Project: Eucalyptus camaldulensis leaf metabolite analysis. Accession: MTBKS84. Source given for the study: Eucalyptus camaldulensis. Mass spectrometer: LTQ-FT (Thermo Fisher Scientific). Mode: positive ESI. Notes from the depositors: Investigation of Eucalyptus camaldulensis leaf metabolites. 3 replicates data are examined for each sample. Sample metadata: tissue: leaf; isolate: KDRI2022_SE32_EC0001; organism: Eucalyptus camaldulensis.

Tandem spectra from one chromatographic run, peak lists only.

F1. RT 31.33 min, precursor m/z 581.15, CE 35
Mass	267.19	287.12	352.26	355.07	367.22	368.24	369.16	383.10	411.08	418.08	419.18	449.11	491.16	505.05	535.11	537.41	548.22	549.23	550.23	551.20	561.90	563.26
I(rel)	19	73	21	17	38	86	18	23	17	28	58	86	18	15	41	31	25	29	33	18	16	100

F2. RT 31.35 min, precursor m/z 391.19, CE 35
Mass	229.16	230.23
I(rel)	100	3

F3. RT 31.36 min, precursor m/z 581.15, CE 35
Mass	252.14	267.21	287.21	329.12	355.22	367.20	368.25	369.30	383.23	401.24	419.17	431.14	437.29	449.26	513.08	535.18	545.17	548.26	549.36	550.27	551.33	563.19
I(rel)	14	18	49	28	19	60	54	31	22	20	75	15	14	71	15	52	23	48	26	41	28	100

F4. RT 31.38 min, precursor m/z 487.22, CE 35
Mass	275.08	317.12	335.13	355.23
I(rel)	11	4	100	34

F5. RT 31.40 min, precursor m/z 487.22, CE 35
Mass	275.12	317.17	335.13	355.17
I(rel)	11	4	100	31

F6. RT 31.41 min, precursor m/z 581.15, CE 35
Mass	266.83	287.20	303.02	351.18	352.17	353.09	367.17	368.27	369.30	401.32	405.14	419.08	449.03	491.21	535.15	537.33	545.13	548.34	549.38	550.33	551.32	563.26
I(rel)	9	31	10	16	12	12	54	61	14	32	16	100	52	14	22	10	18	18	12	26	18	69

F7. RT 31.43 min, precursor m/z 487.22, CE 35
Mass	275.16	317.15	335.13	336.20	355.22
I(rel)	11	4	100	4	35

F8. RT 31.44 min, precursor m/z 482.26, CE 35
Mass	153.12	170.75	258.79	294.96	302.00	302.80	328.07	331.34	332.20	332.87	464.16	464.89	473.02
I(rel)	96	47	6	34	9	39	5	4	5	27	15	100	4

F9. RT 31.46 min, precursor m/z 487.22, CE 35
Mass	275.09	317.16	335.08	336.12	355.23
I(rel)	11	3	100	4	33

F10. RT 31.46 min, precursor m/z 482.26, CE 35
Mass	153.08	170.19	170.93	252.08	258.81	294.92	301.57	302.64	328.08	331.15	332.02	332.69	464.67
I(rel)	89	8	37	6	6	32	4	38	4	3	4	27	100

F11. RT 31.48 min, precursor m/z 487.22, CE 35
Mass	275.09	317.10	335.10	336.18	355.21
I(rel)	11	4	100	5	36

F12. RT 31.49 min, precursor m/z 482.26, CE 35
Mass	153.09	170.19	170.93	252.13	258.97	294.94	301.76	302.76	328.08	331.25	332.21	332.89	464.07	464.80
I(rel)	100	6	38	3	7	32	4	34	4	4	4	27	19	89

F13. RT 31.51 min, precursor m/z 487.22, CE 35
Mass	275.11	317.07	335.12	336.10	355.19
I(rel)	11	3	100	4	40

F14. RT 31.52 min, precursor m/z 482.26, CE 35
Mass	153.21	170.22	170.97	258.83	294.42	295.12	302.23	302.86	328.02	331.22	332.14	332.79	464.21	464.83	473.08
I(rel)	100	12	39	9	4	21	13	22	6	5	5	26	19	82	6

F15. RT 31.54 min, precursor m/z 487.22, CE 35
Mass	275.10	335.11	336.14	355.22
I(rel)	10	100	4	53

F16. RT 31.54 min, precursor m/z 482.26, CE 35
Mass	153.11	170.21	170.94	252.24	258.99	294.96	302.79	328.26	331.33	332.71	400.91	464.09	464.82
I(rel)	100	8	41	4	11	26	26	6	7	25	3	14	84

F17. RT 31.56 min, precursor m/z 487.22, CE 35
Mass	275.18	317.17	335.10	336.22	355.23	356.18
I(rel)	9	3	100	4	66	3

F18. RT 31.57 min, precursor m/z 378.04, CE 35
Mass	309.97
I(rel)	100

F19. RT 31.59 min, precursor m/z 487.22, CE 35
Mass	275.09	317.13	335.12	336.16	355.23	356.24
I(rel)	8	3	100	4	73	3

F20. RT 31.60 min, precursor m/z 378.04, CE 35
Mass	309.98
I(rel)	100

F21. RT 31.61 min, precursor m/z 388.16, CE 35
Mass	147.15	149.18	167.11	202.11	334.98	352.04	352.71
I(rel)	3	22	100	4	7	15	76

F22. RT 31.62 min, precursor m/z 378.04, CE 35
Mass	309.97
I(rel)	100

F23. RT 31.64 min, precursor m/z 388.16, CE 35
Mass	147.14	149.20	167.11	202.14	335.21	351.84	352.64
I(rel)	4	22	100	4	5	10	81

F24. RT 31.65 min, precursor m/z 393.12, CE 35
Mass	147.02	207.11	209.11	227.06	375.06
I(rel)	5	100	51	9	8

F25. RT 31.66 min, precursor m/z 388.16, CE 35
Mass	147.08	149.17	167.12	202.05	335.11	351.79	352.63
I(rel)	3	22	100	3	6	8	80

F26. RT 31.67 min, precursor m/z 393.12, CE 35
Mass	146.98	207.12	209.01	227.09	375.14
I(rel)	5	100	52	9	7

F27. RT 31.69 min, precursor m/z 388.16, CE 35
Mass	149.09	167.09	202.11	334.96	351.88	352.68
I(rel)	22	100	5	8	13	79

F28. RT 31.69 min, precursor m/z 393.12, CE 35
Mass	147.00	207.18	209.09	227.08	375.17
I(rel)	5	100	48	10	7

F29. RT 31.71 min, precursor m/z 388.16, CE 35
Mass	147.12	149.12	167.12	202.13	335.10	351.93	352.68
I(rel)	3	22	100	4	9	14	78

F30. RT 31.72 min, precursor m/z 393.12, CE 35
Mass	147.03	207.09	209.07	227.12	375.12
I(rel)	5	100	55	8	6

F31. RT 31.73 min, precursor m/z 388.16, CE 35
Mass	147.18	149.09	167.11	202.05	335.01	351.89	352.69
I(rel)	3	21	100	4	9	14	83

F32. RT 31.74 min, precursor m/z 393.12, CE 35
Mass	147.09	207.16	209.05	227.04	375.08
I(rel)	3	100	50	9	5

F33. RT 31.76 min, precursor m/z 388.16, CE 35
Mass	149.09	167.10	202.12	335.02	351.47	352.61
I(rel)	21	100	4	6	5	90

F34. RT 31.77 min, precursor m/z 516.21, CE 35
Mass	275.09	329.01	335.17	336.20	347.16	349.98	353.35	354.28	355.18	364.52	365.15	369.62	396.39	404.50	412.44	454.41	455.46	475.03	487.51	488.99	498.19	499.09
I(rel)	7	8	100	93	36	5	9	16	37	8	36	5	6	5	11	5	5	6	7	11	25	8

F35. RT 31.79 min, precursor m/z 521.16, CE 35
Mass	351.15
I(rel)	100

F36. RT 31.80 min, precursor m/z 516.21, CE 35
Mass	275.06	276.23	304.93	329.09	335.12	336.20	347.15	349.37	354.46	355.35	365.23	383.28	384.19	385.33	441.65	442.29	457.29	470.33	474.92	498.29	499.19	506.78
I(rel)	5	5	17	10	76	100	58	5	14	54	66	5	9	5	5	8	9	5	15	14	7	10

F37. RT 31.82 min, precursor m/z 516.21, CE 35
Mass	185.11	193.10	203.19	275.08	276.09	305.18	329.13	335.16	336.17	347.19	354.19	355.21	365.13	384.23	396.21	454.20	457.20	470.95	474.87	480.41	498.27	499.32
I(rel)	6	7	6	9	6	18	7	83	84	85	8	76	100	7	6	6	23	5	23	6	18	6

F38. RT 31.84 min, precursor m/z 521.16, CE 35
Mass	351.16
I(rel)	100

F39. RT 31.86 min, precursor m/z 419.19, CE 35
Mass	134.98	153.17	248.77	257.26	275.12	287.18	291.23	293.01	299.06	303.07	305.06	317.00	329.02	337.13	359.10	371.49	373.06	383.19	387.27	389.27	400.40	401.04
I(rel)	21	67	39	90	30	55	11	6	19	7	8	17	10	37	11	7	64	10	10	7	14	100

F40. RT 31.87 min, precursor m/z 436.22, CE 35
Mass	153.22	167.11	195.14	257.18	275.19	303.22	304.28	322.04	350.80	351.66	359.79	361.60	376.37	409.31	418.87	422.21	427.79
I(rel)	12	5	7	3	10	7	18	4	8	7	3	4	7	4	100	8	5

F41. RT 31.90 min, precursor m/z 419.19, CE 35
Mass	135.19	153.16	159.24	249.07	257.23	258.12	275.14	287.25	299.23	313.19	329.38	337.17	347.93	359.15	363.29	372.94	383.08	389.18	397.99	399.49	400.87	402.25
I(rel)	20	100	6	30	65	6	12	14	12	10	11	24	7	9	6	42	17	7	6	7	33	6

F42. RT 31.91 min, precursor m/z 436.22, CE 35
Mass	153.09	400.72	418.43	419.07
I(rel)	12	6	41	100

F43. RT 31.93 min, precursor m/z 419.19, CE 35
Mass	135.13	153.18	171.11	230.90	241.42	246.80	249.02	257.24	258.24	287.35	289.10	329.16	331.21	337.27	359.09	361.28	373.22	382.94	387.16	391.14	400.99	410.09
I(rel)	44	94	8	6	7	7	49	100	6	25	6	13	14	26	8	11	17	21	14	11	100	11

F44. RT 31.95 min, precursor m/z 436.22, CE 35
Mass	153.15	195.04	249.12	361.12	400.27	401.04	418.13	418.96	422.18
I(rel)	8	3	4	11	4	4	9	100	14

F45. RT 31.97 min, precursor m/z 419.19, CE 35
Mass	134.99	153.19	248.93	257.20	258.23	266.86	291.84	296.05	311.26	330.41	331.01	337.30	359.11	361.47	363.15	373.17	383.19	391.10	397.17	401.14	402.27	404.24
I(rel)	5	38	8	100	9	7	5	8	8	6	8	20	31	9	13	19	13	6	9	19	13	5

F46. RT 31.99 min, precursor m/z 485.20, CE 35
Mass	305.17	309.31	313.24	315.15	317.21	323.25	327.06	333.17	351.23	353.25	357.16	359.27	369.08	403.31	411.25	423.16	425.15	427.31	439.34	441.32	449.11	467.18
I(rel)	12	8	11	8	10	18	9	23	22	18	12	6	8	7	100	34	5	7	21	15	6	86

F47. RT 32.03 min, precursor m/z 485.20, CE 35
Mass	305.12	313.31	317.11	318.89	323.28	333.15	339.11	351.17	353.18	357.26	369.11	399.51	403.24	411.25	412.18	423.17	425.21	427.18	439.25	441.20	453.22	467.17
I(rel)	7	8	24	8	27	20	8	17	25	17	7	7	12	65	10	29	12	20	20	12	8	100

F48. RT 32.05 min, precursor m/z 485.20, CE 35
Mass	277.39	305.30	313.18	317.09	323.24	333.16	351.18	353.14	355.17	356.18	357.16	369.22	385.34	403.19	411.17	423.28	425.27	427.27	439.14	441.27	467.17	476.06
I(rel)	8	8	12	15	42	19	16	22	8	13	21	14	14	15	59	37	14	36	30	28	100	11

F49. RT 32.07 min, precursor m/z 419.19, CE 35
Mass	153.19	239.26	249.09	257.22	269.22	293.24	301.22	303.14	307.21	325.11	329.14	334.19	337.07	359.14	363.23	375.26	377.11	383.26	387.26	389.45	395.64	401.21
I(rel)	57	11	39	100	14	12	17	47	53	14	26	18	32	23	19	11	11	81	19	12	11	98

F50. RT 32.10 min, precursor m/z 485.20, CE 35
Mass	207.18	305.28	323.10	333.20	339.17	351.24	353.29	357.23	368.39	369.27	371.15	399.15	403.17	411.17	423.11	424.73	425.45	427.31	439.17	441.08	467.23	468.37
I(rel)	11	11	33	27	12	13	30	22	18	19	10	12	12	42	60	18	17	82	39	49	100	17

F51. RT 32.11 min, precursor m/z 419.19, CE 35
Mass	122.91	135.14	153.30	241.20	249.03	257.22	297.21	311.04	329.34	337.35	357.09	359.21	363.28	373.24	375.11	378.34	383.25	387.24	394.80	401.29	402.16	410.43
I(rel)	19	17	23	19	30	65	18	20	16	26	18	59	23	56	49	18	100	18	71	88	22	20

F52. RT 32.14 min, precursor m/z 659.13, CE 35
Mass	217.14	235.08	259.18	283.15	319.18	337.12	387.09	449.06	467.10	471.17	489.12	507.10
I(rel)	6	38	6	5	4	11	100	3	17	5	13	52

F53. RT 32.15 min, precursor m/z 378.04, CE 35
Mass	309.98
I(rel)	100

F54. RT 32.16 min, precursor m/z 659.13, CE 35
Mass	217.08	235.09	259.13	283.14	319.14	337.13	387.11	467.03	471.18	489.10	507.10
I(rel)	5	38	6	5	4	11	100	16	4	13	52

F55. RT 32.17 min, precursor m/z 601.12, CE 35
Mass	287.07	315.10	329.17	353.19	395.18	431.11	449.17	583.05
I(rel)	100	35	23	4	13	13	5	26

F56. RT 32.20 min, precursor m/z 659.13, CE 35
Mass	217.07	235.08	259.19	283.18	319.13	337.13	387.10	467.02	471.20	489.18	507.19
I(rel)	5	39	5	6	3	11	100	17	4	12	53

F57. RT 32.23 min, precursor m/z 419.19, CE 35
Mass	135.15	153.21	243.17	249.02	257.11	258.54	287.20	299.15	328.67	337.16	338.15	357.20	359.08	373.05	374.78	376.40	377.15	383.05	395.03	401.11	410.62	411.24
I(rel)	5	11	5	5	16	5	6	8	7	100	9	8	12	5	5	11	7	8	7	25	7	6

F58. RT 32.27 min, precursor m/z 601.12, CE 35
Mass	287.11	315.09	329.13	353.16	395.18	431.20	449.07	583.07
I(rel)	100	34	23	4	12	10	5	25

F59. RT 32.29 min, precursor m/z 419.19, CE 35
Mass	153.05	229.28	239.25	243.43	248.46	254.81	257.18	305.92	337.13	337.77	357.25	359.10	367.01	370.30	371.26	375.16	377.32	383.06	386.04	395.24	401.20	409.77
I(rel)	10	8	7	6	4	5	13	4	100	7	3	17	8	4	4	8	6	7	4	9	36	12

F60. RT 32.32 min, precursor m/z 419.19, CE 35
Mass	153.26	249.11	257.30	275.46	290.06	291.32	337.25	345.02	357.23	358.13	373.21	377.35	379.55	383.09	388.16	390.37	391.93	395.08	401.23	403.94	405.38	409.56
I(rel)	11	12	12	6	6	6	100	15	17	5	13	17	7	12	6	5	4	6	26	6	7	11
